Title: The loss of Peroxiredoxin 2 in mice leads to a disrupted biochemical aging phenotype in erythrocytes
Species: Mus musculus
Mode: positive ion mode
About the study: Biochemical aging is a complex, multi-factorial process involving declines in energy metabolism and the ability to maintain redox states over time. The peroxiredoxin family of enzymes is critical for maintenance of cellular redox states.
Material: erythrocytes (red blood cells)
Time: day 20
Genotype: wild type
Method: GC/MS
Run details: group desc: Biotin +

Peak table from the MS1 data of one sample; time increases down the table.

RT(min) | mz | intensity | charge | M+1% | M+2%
17.95 | 328.1 | 7.2e4 | - | - | -
17.95 | 146.5 | 9.9e4 | - | - | -
17.96 | 294.4 | 5.9e4 | - | - | -
17.97 | 503.1 | 6.4e4 | 1 | 42 | -
17.97 | 250.0 | 5.9e4 | - | - | -
17.97 | 205.6 | 1.9e5 | - | - | -
17.97 | 210.1 | 6.8e4 | 1 | 24 | -
17.97 | 279.4 | 6.6e4 | - | - | -
17.98 | 280.4 | 1.6e5 | - | - | -
17.98 | 399.1 | 7.2e4 | - | - | -
17.98 | 251.0 | 8.1e4 | - | - | -
17.98 | 401.0 | 6.9e4 | - | - | -
17.98 | 431.8 | 6.0e4 | - | - | -
17.99 | 135.2 | 9.7e4 | - | - | -
18.00 | 96.6 | 1.0e5 | - | - | -
18.01 | 148.9 | 6.4e4 | - | - | -
18.01 | 194.1 | 5.9e4 | - | - | -
18.01 | 267.9 | 7.0e4 | - | - | -
18.02 | 266.2 | 8.0e4 | - | - | -
18.03 | 328.1 | 8.0e4 | - | - | -
